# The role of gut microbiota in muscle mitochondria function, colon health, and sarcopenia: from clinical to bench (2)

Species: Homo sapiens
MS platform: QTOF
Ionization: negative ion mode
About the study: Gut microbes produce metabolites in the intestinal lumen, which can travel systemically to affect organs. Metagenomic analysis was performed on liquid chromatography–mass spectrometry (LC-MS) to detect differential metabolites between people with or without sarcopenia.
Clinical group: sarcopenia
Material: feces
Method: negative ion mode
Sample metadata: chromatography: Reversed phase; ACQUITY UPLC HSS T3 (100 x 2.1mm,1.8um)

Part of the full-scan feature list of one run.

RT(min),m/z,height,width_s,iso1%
2.56,93.035,5.6e2,2,-
2.57,272.125,5.3e2,3,-
2.58,361.096,3.8e2,2,-
2.59,397.150,7.7e2,3,-
2.59,197.903,3.9e2,75,-
2.59,179.841,7.4e2,73,-
2.59,387.018,4.0e2,2,-
2.59,185.083,2.8e2,6,-
2.60,264.087,7.8e2,3,-
2.60,189.077,6.5e2,3,-
2.60,115.041,2.6e2,4,-
2.61,198.907,3.7e2,30,-
2.62,243.172,9.7e2,4,-
2.62,210.900,4.0e2,18,-
2.62,157.863,2.8e2,4,-
2.63,189.858,5.7e2,62,-
2.64,363.144,3.5e2,2,-
2.64,293.114,6.7e2,3,-
2.64,241.072,5.2e2,2,-
2.64,393.891,2.6e2,3,-
2.65,178.834,9.7e2,123,-
2.66,208.931,3.2e2,3,-
2.66,167.909,2.9e2,7,-
2.66,254.949,2.7e2,2,-
2.67,184.883,5.3e2,11,-
2.67,145.862,4.6e2,73,-
2.67,245.895,4.5e2,30,-
2.67,181.839,3.6e2,27,-
2.68,227.102,4.7e2,3,-
2.68,124.891,3.9e2,12,-
2.69,167.071,7.8e2,2,-
2.69,325.006,1.3e3,3,-
2.69,319.925,5.3e2,2,-
2.69,214.880,4.1e2,17,-
2.70,168.887,1.0e3,20,-
2.70,317.928,5.9e2,2,-
2.70,293.150,5.9e2,3,-
2.70,97.960,3.4e2,9,-
2.70,227.904,2.5e2,4,-
2.73,339.017,4.1e2,3,-
